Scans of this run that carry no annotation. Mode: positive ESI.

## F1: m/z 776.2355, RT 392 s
355.069 100
356.069 30
223.062 30
299.062 30
371.099 24
359.029 23
429.090 22
357.068 19
281.051 18
285.010 14

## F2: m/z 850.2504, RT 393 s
355.069 100
299.061 35
359.030 33
371.099 29
445.119 24
356.071 24
223.065 21
357.066 17
285.009 17
429.086 16

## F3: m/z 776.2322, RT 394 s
355.069 100
359.028 36
299.061 36
371.102 33
356.071 30
281.050 24
223.064 23
429.088 20
341.019 15
357.066 15

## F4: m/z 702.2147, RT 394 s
355.069 100
299.062 49
223.064 43
356.070 31
359.025 26
429.090 23
225.044 22
371.100 21
285.007 17
341.017 15

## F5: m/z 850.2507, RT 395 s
355.068 100
299.058 43
356.072 30
371.101 30
359.032 23
357.067 22
429.086 19
430.095 16
341.017 16
223.062 16

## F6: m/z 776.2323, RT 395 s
355.070 100
299.062 36
371.100 35
223.065 29
356.071 27
359.026 26
429.086 21
281.050 19
357.069 16
341.016 14

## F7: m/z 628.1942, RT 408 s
355.069 100
223.063 59
299.061 50
285.010 38
356.070 38
225.043 33
359.028 27
281.052 26
266.998 25
357.067 21

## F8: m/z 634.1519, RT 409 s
358.067 100
634.156 87
223.064 71
356.072 64
355.068 59
227.043 58
301.057 53
224.065 51
357.070 47
300.059 46

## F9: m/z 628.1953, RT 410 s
355.069 100
223.063 47
299.062 42
285.008 36
356.070 32
225.044 26
359.029 22
267.001 20
281.051 19
371.102 17

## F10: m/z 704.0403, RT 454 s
644.014 100
645.016 18
622.031 13
679.876 9
643.949 9
386.897 8
685.985 8
342.147 7
577.920 7
602.284 7

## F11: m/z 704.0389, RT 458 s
644.009 100
645.022 23
602.006 8
661.325 8
560.821 7
434.773 7
462.864 7
369.201 6
463.833 6
532.021 6

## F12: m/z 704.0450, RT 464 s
644.009 100
645.020 14
108.104 5
602.045 4
317.114 4
296.959 4
513.928 4
499.107 4
544.865 4
520.906 4

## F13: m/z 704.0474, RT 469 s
644.009 100
645.010 20
601.996 12
643.945 11
652.338 9
141.099 6
474.020 6
424.917 6
298.965 6
440.899 6

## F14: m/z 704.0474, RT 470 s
644.009 100
645.012 19
646.022 5
352.908 5
602.029 5
411.874 4
532.857 4
691.278 4
84.080 4
551.784 4

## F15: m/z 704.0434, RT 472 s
644.014 100
645.018 17
602.021 6
457.860 5
273.043 5
176.083 5
310.938 4
552.306 4
218.914 4
643.852 4

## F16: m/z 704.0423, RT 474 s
644.009 100
645.015 13
602.024 10
582.012 9
643.943 7
562.186 7
432.923 5
304.176 5
404.086 5
435.910 4

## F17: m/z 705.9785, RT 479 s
644.012 100
622.030 12
645.016 11
644.105 8
602.027 8
592.660 6
365.031 6
178.086 6
386.892 6
469.173 6

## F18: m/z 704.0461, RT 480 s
644.011 100
645.011 23
602.027 12
643.923 6
439.243 5
131.110 5
487.870 5
236.959 5
665.983 5
608.791 4

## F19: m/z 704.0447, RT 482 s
644.012 100
645.010 20
602.038 7
643.937 6
435.224 5
397.230 4
432.878 4
282.891 4
365.798 4
622.042 4

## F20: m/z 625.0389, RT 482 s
622.029 100
623.032 33
540.007 14
477.991 5
558.018 5
475.996 4
541.010 3
393.970 3
455.985 3
415.972 2

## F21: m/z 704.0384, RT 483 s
644.012 100
645.024 16
602.015 10
644.106 6
294.739 6
290.986 4
550.822 4
329.954 4
433.012 4
400.858 4

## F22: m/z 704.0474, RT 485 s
644.009 100
602.021 10
582.009 6
645.014 5
677.224 4
412.834 4
135.001 4

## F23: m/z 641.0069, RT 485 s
602.009 100
285.718 39
320.782 30
456.157 30

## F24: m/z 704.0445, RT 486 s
644.012 100
645.009 17
84.079 12
602.009 9
643.932 8
386.884 6
613.954 6
444.915 5
325.015 5
690.016 5

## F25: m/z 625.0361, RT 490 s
622.029 100
623.031 32
540.008 13
477.988 5
558.013 4
455.987 3
475.992 3
393.970 3
541.008 3
413.975 2

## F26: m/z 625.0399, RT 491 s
622.029 100
623.032 31
540.006 11
477.989 5
558.016 4
475.994 3
393.971 3
541.009 2
413.977 2
455.988 2

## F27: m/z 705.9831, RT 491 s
644.009 100
645.012 21
602.028 12
705.981 11
622.024 8
386.803 8
84.080 7
462.067 6
371.034 4
419.115 4

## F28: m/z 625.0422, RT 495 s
622.030 100
623.032 31
540.005 13
477.991 4
558.016 4
393.972 3
541.009 3
455.987 3
475.993 3

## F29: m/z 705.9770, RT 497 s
644.008 100
645.006 20
705.979 20
602.017 16
622.032 11
582.012 7
202.077 5
520.109 5
685.985 5
548.158 4

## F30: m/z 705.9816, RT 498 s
644.013 100
645.018 23
705.980 15
646.021 5
660.013 5
418.977 5
602.083 5
579.978 5
602.009 4
444.887 4

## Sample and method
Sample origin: Staphylococcus aureus
Acquired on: impact
Method: positive polarity, MS2
Medium: CA-MHB
Strain: LAC
Time: 3.5 h
Data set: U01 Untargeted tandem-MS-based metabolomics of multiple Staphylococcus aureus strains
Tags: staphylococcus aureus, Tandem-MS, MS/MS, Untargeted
